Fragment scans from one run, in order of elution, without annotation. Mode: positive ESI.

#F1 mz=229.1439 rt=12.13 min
229.141=1.00 213.069=0.11 184.892=0.09 163.967=0.09 188.112=0.08 211.126=0.08 182.117=0.07 124.048=0.05

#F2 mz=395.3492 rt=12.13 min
395.355=1.00 274.164=0.10 135.120=0.09 335.714=0.08 383.251=0.07 265.963=0.07 99.021=0.07 149.130=0.07 159.120=0.07 98.107=0.06 205.193=0.06 221.121=0.06 181.054=0.06 267.188=0.05 289.176=0.05 354.283=0.05 375.345=0.05

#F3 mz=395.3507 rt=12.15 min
395.352=1.00 133.006=0.09 125.001=0.08 393.216=0.07 337.165=0.07 141.074=0.06 146.997=0.06 222.008=0.06 270.981=0.06 230.823=0.06 351.837=0.06 169.989=0.05 123.077=0.04 378.180=0.04 393.277=0.04 313.180=0.04 321.370=0.03 156.145=0.03

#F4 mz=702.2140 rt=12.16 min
371.102=1.00 355.069=0.84 356.073=0.80 299.064=0.74 223.064=0.70 445.125=0.48 699.516=0.47 300.064=0.39 285.012=0.35 429.091=0.29 215.143=0.28 372.094=0.28 184.071=0.27 225.046=0.27 297.081=0.27 447.115=0.24 357.068=0.23 359.048=0.23 446.117=0.22 702.210=0.21 373.083=0.19 700.533=0.19

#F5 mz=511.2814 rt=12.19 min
142.941=1.00 509.313=0.21 511.278=0.19 508.583=0.19 160.952=0.14 509.578=0.13 377.237=0.09 509.357=0.08 310.113=0.07 306.121=0.06 508.528=0.06 146.953=0.06 184.893=0.06 279.236=0.06 227.176=0.06 468.359=0.06 121.064=0.06 143.947=0.06 163.148=0.06 455.311=0.06 509.429=0.06 153.092=0.06

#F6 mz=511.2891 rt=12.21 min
142.940=1.00 511.285=0.33 508.589=0.21 509.555=0.13 509.362=0.10 139.151=0.10 441.328=0.10 459.353=0.09 509.414=0.08 319.264=0.08 219.213=0.07 509.271=0.07 509.322=0.07 475.283=0.07 279.232=0.06 85.065=0.06 251.186=0.06 274.181=0.06 469.248=0.06 457.294=0.06 215.173=0.05 227.187=0.05

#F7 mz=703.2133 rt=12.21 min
371.106=1.00 355.069=0.81 701.534=0.69 223.066=0.62 445.120=0.61 225.041=0.52 184.072=0.48 701.435=0.44 372.101=0.37 699.463=0.35 299.064=0.35 300.062=0.33 297.092=0.31 285.010=0.30 701.482=0.30 429.091=0.29 699.523=0.27 379.181=0.26 359.027=0.26 356.078=0.25 700.483=0.23 149.046=0.21

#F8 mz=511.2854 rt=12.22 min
142.940=1.00 511.288=0.19 509.583=0.19 508.583=0.12 315.207=0.10 167.142=0.10 160.948=0.09 84.044=0.09 249.180=0.09 509.458=0.08 99.046=0.08 126.025=0.08 319.270=0.07 143.940=0.07 143.007=0.07 181.096=0.07 208.083=0.06 509.425=0.06 135.117=0.06 239.181=0.06 125.934=0.06 427.274=0.06

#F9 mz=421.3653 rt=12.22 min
421.368=1.00 245.075=0.13 313.166=0.12 390.712=0.11 345.203=0.10 139.146=0.10 400.324=0.10 347.117=0.09 414.165=0.09 285.792=0.08 382.310=0.08 235.099=0.06

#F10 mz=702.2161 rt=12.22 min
371.104=1.00 355.072=0.71 223.065=0.55 699.521=0.54 299.063=0.33 356.082=0.33 429.088=0.33 86.097=0.31 297.084=0.30 445.123=0.30 700.516=0.30 372.105=0.29 285.008=0.26 663.447=0.24 609.490=0.23 700.211=0.22 300.072=0.22 359.028=0.22 225.044=0.21 445.086=0.21 281.049=0.19 305.884=0.17

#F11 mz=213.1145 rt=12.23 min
213.114=1.00 195.126=0.24 167.045=0.11 130.087=0.11 130.930=0.06

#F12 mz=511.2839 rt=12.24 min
142.941=1.00 511.289=0.36 509.594=0.15 508.565=0.11 160.953=0.10 509.560=0.10 144.937=0.10 171.120=0.09 325.163=0.06 469.924=0.06 508.349=0.06 259.168=0.06 327.139=0.06 508.962=0.06 481.948=0.05 383.365=0.05 247.212=0.05 339.300=0.05 361.927=0.05 177.169=0.05 340.300=0.05 483.301=0.05

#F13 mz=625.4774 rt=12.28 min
625.475=1.00 623.463=0.99 622.450=0.22 344.237=0.12 233.779=0.11 623.393=0.10 587.497=0.09 452.266=0.09 103.074=0.08 622.018=0.08 437.123=0.08 287.242=0.07 289.222=0.07 329.248=0.07 131.087=0.07 365.951=0.07 441.285=0.07 604.486=0.07 445.117=0.07 287.193=0.07 321.272=0.07 577.335=0.07

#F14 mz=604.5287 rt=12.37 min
604.530=1.00 601.474=0.13 419.386=0.07 585.494=0.06 602.434=0.06 254.956=0.05 279.234=0.05 324.200=0.05 602.491=0.05 267.138=0.04 587.497=0.04 363.333=0.03 261.222=0.03 250.190=0.03 337.036=0.03 108.093=0.03 125.097=0.02 307.263=0.02 171.073=0.02 539.451=0.02 583.482=0.02 97.104=0.02

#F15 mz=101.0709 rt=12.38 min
101.071=1.00 100.076=0.35 101.413=0.07

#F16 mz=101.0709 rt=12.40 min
101.070=1.00 89.000=0.10

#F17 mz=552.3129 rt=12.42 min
142.939=1.00 511.283=0.51 512.283=0.31 550.626=0.22 529.290=0.20 160.951=0.19 101.066=0.12 291.211=0.11 121.098=0.09 278.181=0.09 550.464=0.09 298.229=0.08 143.944=0.08 254.201=0.08 93.067=0.08 328.187=0.07 264.266=0.06 549.402=0.06 514.281=0.06 156.106=0.06 223.170=0.06 307.263=0.06

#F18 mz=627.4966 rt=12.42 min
625.479=1.00 627.492=0.94 625.420=0.23 624.466=0.18 625.550=0.13 609.492=0.09 607.471=0.09 371.258=0.06 318.212=0.06 223.127=0.05 609.463=0.05 241.075=0.05 243.877=0.04 302.218=0.04 608.464=0.04 167.063=0.04 177.116=0.04 532.059=0.04 610.490=0.04 221.115=0.04 123.059=0.04 323.317=0.04

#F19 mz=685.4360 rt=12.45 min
685.433=1.00 683.557=0.18 184.072=0.18 683.509=0.17 682.555=0.10 194.121=0.07 682.406=0.06 682.463=0.06 430.291=0.06 331.246=0.06 117.094=0.05 411.240=0.05 683.400=0.05 219.179=0.05 668.509=0.05 185.079=0.04 238.145=0.04 169.086=0.04 211.175=0.04 382.338=0.04 417.376=0.04 574.480=0.04

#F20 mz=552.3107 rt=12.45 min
142.941=1.00 511.282=0.71 529.296=0.20 160.948=0.13 191.110=0.11 512.288=0.10 530.303=0.09 550.593=0.09 513.287=0.07 549.400=0.07 213.165=0.07 209.081=0.07 430.368=0.06 550.488=0.06 521.830=0.06 529.387=0.06 534.582=0.06 181.095=0.06 505.315=0.06 374.285=0.05 250.151=0.05 281.251=0.05

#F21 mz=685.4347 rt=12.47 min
685.435=1.00 683.533=0.15 683.471=0.13 430.300=0.10 683.383=0.08 649.484=0.07 682.515=0.06 166.129=0.06 547.479=0.06 184.076=0.05 378.002=0.05 438.263=0.05 349.267=0.05 600.431=0.05 195.211=0.05 467.821=0.05 81.070=0.04 121.093=0.04 289.113=0.04 350.232=0.04 85.104=0.04 250.065=0.04

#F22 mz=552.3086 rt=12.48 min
142.939=1.00 511.284=0.71 550.601=0.17 550.632=0.17 512.282=0.12 529.287=0.10 511.757=0.09 550.506=0.08 549.392=0.08 512.426=0.08 403.359=0.07 548.833=0.07 162.963=0.06 217.125=0.06 289.289=0.06 144.940=0.06 377.341=0.06 430.378=0.06 274.278=0.05 530.289=0.05 408.948=0.05 513.313=0.05

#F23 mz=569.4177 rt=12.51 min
569.420=1.00 567.448=0.15 164.924=0.13 348.265=0.07 566.412=0.06 262.159=0.05 191.109=0.05 419.333=0.05 548.550=0.05 567.491=0.04 343.262=0.04 567.379=0.04 312.179=0.04 125.100=0.03 282.329=0.03 288.176=0.03 264.274=0.03 274.134=0.03 402.358=0.03 567.351=0.03 520.583=0.03 312.246=0.03

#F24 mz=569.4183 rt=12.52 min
569.420=1.00 567.420=0.19 290.184=0.10 348.261=0.10 566.428=0.10 566.483=0.08 164.927=0.06 333.214=0.05 300.286=0.05 566.574=0.05 179.189=0.04 200.888=0.04 203.147=0.04 125.125=0.04 363.155=0.04 109.099=0.04 138.072=0.04 165.162=0.04 486.406=0.04 257.155=0.04 274.239=0.04 521.466=0.04

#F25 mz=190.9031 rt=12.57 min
118.068=1.00 125.068=0.73 141.975=0.70 80.946=0.67 175.091=0.64 84.043=0.61 147.029=0.58

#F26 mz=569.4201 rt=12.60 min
569.419=1.00 164.920=0.13 567.409=0.11 567.437=0.11 567.482=0.08 99.081=0.06 127.159=0.06 550.459=0.05 566.424=0.05 273.147=0.05 550.532=0.05 567.523=0.05 219.098=0.05 391.366=0.05 191.102=0.05 200.895=0.05 548.506=0.05 109.066=0.04 163.155=0.04 300.304=0.04 101.073=0.04 198.126=0.04

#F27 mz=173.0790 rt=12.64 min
173.081=1.00 130.061=0.21 133.928=0.10 158.072=0.07

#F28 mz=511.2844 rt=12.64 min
142.940=1.00 511.284=0.28 160.946=0.08 257.132=0.06 509.555=0.05 508.462=0.05 285.292=0.05 508.540=0.05 496.302=0.04 162.947=0.04 138.140=0.04 313.251=0.04 209.995=0.04 109.100=0.04 120.077=0.04 491.462=0.04 91.050=0.03 178.953=0.03 219.208=0.03 289.289=0.03 369.321=0.03 474.259=0.03

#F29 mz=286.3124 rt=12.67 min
286.313=1.00 279.902=0.22 263.894=0.21 165.095=0.20 239.129=0.19 113.122=0.17 261.896=0.17 244.065=0.15 265.890=0.15 233.900=0.14 119.970=0.13 234.904=0.13 267.054=0.12 149.187=0.10 186.954=0.09 244.885=0.08 151.906=0.06 252.183=0.05

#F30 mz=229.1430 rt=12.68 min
229.142=1.00 163.966=0.10 148.087=0.08 169.072=0.07 208.913=0.05 189.101=0.05 120.965=0.05 187.126=0.05 184.891=0.04 185.893=0.04 187.093=0.04

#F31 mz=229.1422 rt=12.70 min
229.143=1.00 143.990=0.12 169.068=0.12 118.968=0.11 188.098=0.10 91.981=0.10 189.113=0.09 148.077=0.09 187.211=0.07 215.081=0.07 186.978=0.06 190.099=0.06 184.886=0.06

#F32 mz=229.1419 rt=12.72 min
229.143=1.00 189.113=0.08 180.929=0.07 163.969=0.07 88.076=0.06 119.974=0.05 133.077=0.05 211.125=0.04 203.119=0.04 145.954=0.03 187.094=0.03

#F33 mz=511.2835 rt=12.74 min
142.940=1.00 511.285=0.26 508.546=0.14 509.390=0.11 160.956=0.10 191.183=0.05 506.491=0.05 143.941=0.05 144.942=0.05 160.926=0.05 205.112=0.04 468.797=0.04 508.586=0.04 508.433=0.04 164.108=0.04 311.275=0.03 351.249=0.03 424.239=0.03 410.402=0.03 126.022=0.03 334.798=0.03 355.145=0.03

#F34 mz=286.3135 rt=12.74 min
286.315=1.00 261.898=0.37 279.908=0.22 281.899=0.21 113.065=0.16 235.918=0.11 284.294=0.09 178.066=0.09 280.701=0.08 267.040=0.08 186.151=0.08 262.896=0.08 233.904=0.07 238.881=0.07 111.116=0.07 231.866=0.07 81.067=0.06 220.844=0.05 228.907=0.05

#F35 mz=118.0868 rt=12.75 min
118.086=1.00 117.982=0.13 116.976=0.10

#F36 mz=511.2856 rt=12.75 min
142.940=1.00 511.291=0.27 160.952=0.15 509.388=0.09 508.570=0.06 144.931=0.05 342.145=0.05 207.102=0.05 145.098=0.05 453.214=0.05 509.550=0.05 143.942=0.04 295.217=0.04 508.375=0.04 251.970=0.04 413.240=0.04 508.542=0.04 377.183=0.04 81.069=0.04 175.033=0.04 282.289=0.03 348.263=0.03

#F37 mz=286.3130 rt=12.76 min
286.317=1.00 261.901=0.35 95.085=0.26 279.909=0.24 281.897=0.19 257.877=0.14 228.898=0.14 240.061=0.12 201.133=0.12 230.871=0.11 166.098=0.09 235.901=0.09 243.889=0.09 118.967=0.09 244.014=0.09 216.926=0.08 116.970=0.07 263.889=0.07 273.147=0.07 80.949=0.06

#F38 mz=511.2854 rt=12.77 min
142.939=1.00 511.283=0.24 508.577=0.17 509.396=0.14 144.939=0.12 162.954=0.07 205.171=0.07 462.751=0.07 160.952=0.06 198.179=0.06 509.559=0.06 509.280=0.06 509.590=0.06 113.096=0.05 130.129=0.05 109.101=0.05 220.981=0.05 104.055=0.05 213.048=0.05 492.405=0.05 85.100=0.04 225.104=0.04

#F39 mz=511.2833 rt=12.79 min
142.941=1.00 511.283=0.40 508.542=0.15 509.355=0.12 160.902=0.06 509.402=0.06 189.171=0.05 463.392=0.05 144.935=0.05 215.085=0.05 142.903=0.05 446.017=0.05 497.392=0.05 140.106=0.05 83.086=0.04 456.822=0.04 507.504=0.04 300.287=0.04 508.508=0.04 299.035=0.04 143.940=0.04 211.206=0.04

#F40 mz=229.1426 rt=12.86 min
229.143=1.00 149.072=0.18 186.982=0.12 79.052=0.09 163.969=0.07 162.904=0.07 118.970=0.06 190.093=0.06 185.890=0.06 172.070=0.05 189.114=0.05 211.128=0.04

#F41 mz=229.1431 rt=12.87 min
229.142=1.00 163.966=0.14 137.978=0.08 211.166=0.08 202.903=0.08 188.120=0.07 190.110=0.05 146.093=0.05 148.088=0.05

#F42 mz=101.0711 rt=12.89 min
101.071=1.00 89.002=0.05

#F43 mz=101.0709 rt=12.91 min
101.071=1.00 89.003=0.06

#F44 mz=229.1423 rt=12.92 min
229.141=1.00 148.088=0.44 184.889=0.10 163.961=0.09 164.096=0.09 186.983=0.09 109.101=0.08 118.987=0.07 149.073=0.07

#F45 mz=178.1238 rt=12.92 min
178.126=1.00 96.080=0.12 151.111=0.10 119.049=0.09 121.066=0.08

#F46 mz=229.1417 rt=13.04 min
229.142=1.00 91.055=0.12 119.977=0.08 159.947=0.07 201.968=0.06

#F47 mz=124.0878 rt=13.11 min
124.087=1.00 83.055=0.02

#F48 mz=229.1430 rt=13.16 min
229.144=1.00 189.114=0.14 190.100=0.12 145.960=0.08 184.976=0.08 119.974=0.06 162.972=0.06 146.139=0.06 90.058=0.06 164.000=0.04

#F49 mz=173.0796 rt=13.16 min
173.079=1.00 130.061=0.19 132.092=0.11

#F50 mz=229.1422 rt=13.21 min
229.143=1.00 119.977=0.09 210.116=0.08 182.139=0.06 159.970=0.05 165.967=0.04 186.133=0.04 148.087=0.04 172.090=0.04 134.891=0.03 184.887=0.03

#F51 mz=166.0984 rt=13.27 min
166.096=1.00 120.079=0.16 83.061=0.11 124.091=0.10 126.072=0.07 139.078=0.07 131.011=0.06 123.096=0.06 148.083=0.05 149.926=0.04

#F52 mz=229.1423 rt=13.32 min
229.142=1.00 149.069=0.13 186.990=0.11 190.095=0.09 181.977=0.08 189.116=0.08 115.965=0.08 163.961=0.05

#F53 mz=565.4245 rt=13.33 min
565.424=1.00 544.510=0.50 264.270=0.46 545.513=0.26 330.255=0.16 258.163=0.13 173.097=0.10 282.283=0.09 265.273=0.08 526.501=0.06 331.258=0.04 283.291=0.04 252.272=0.03 191.105=0.03 243.138=0.03 527.500=0.02 546.505=0.02 547.516=0.02 174.096=0.02 562.451=0.02 109.102=0.02 259.159=0.02

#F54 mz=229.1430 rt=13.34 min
229.145=1.00 119.975=0.15 163.960=0.14 145.954=0.12 181.973=0.10 199.075=0.10 149.076=0.09 186.980=0.05

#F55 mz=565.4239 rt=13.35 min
565.425=1.00 544.511=0.54 264.270=0.52 545.517=0.38 258.162=0.21 330.257=0.20 173.096=0.10 265.271=0.10 282.280=0.09 191.106=0.06 546.512=0.05 331.262=0.05 563.449=0.05 526.501=0.04 283.290=0.04 562.494=0.04 259.165=0.04 547.508=0.04 562.440=0.03 529.501=0.03 310.333=0.03 405.371=0.03

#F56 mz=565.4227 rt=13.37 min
565.424=1.00 544.512=0.57 264.272=0.51 330.254=0.20 545.517=0.19 173.098=0.15 310.311=0.13 282.277=0.13 526.498=0.11 265.272=0.08 258.161=0.07 331.264=0.06 283.280=0.05 548.529=0.05 121.101=0.04 280.267=0.04 300.299=0.04 284.292=0.04 299.319=0.04 546.522=0.04 252.272=0.04 527.490=0.03

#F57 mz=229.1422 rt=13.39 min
229.143=1.00 163.972=0.14 86.096=0.08 145.961=0.07 181.986=0.06 189.118=0.05 140.070=0.05 142.993=0.05 188.985=0.05 187.091=0.04 211.125=0.04 159.963=0.04 186.963=0.04 166.139=0.03 212.108=0.03

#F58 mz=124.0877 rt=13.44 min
124.088=1.00 84.081=0.01

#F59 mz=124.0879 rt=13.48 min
124.088=1.00 80.047=0.02

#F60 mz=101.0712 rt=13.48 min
101.071=1.00 100.076=0.20 100.510=0.06 101.364=0.03

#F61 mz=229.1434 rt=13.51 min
229.144=1.00 147.956=0.06 188.000=0.06 174.116=0.05 175.074=0.04 163.962=0.04 142.991=0.04 145.079=0.04 186.987=0.04 165.967=0.04 119.949=0.03 145.934=0.03 188.114=0.03 189.121=0.02 119.976=0.02

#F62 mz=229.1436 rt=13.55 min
229.143=1.00 186.985=0.16 189.118=0.07 121.974=0.06 158.958=0.06 173.076=0.06 143.979=0.05 162.908=0.04 147.092=0.04 119.971=0.04 188.983=0.03 184.894=0.03 120.957=0.03 206.913=0.02

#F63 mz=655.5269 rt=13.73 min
655.530=1.00 653.511=0.94 652.499=0.06 346.247=0.05 589.464=0.05 348.266=0.05 330.257=0.04 180.125=0.04 652.551=0.04 263.161=0.03 345.229=0.03 237.150=0.03 639.529=0.03 123.044=0.03 234.157=0.03 304.195=0.03 279.291=0.03 600.011=0.03 209.156=0.03 284.970=0.03 530.391=0.03 581.489=0.03

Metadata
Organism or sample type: Mus musculus
Mass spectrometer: maXis
Antibiotics: none
Treatment: high-fat diet
Time: 6 months
Method: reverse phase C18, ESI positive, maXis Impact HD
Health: NASH, obese, no b or t cells
Extract: ethanol-water (9:1)
Material: feces
Strain: C57Bl/6
Dataset: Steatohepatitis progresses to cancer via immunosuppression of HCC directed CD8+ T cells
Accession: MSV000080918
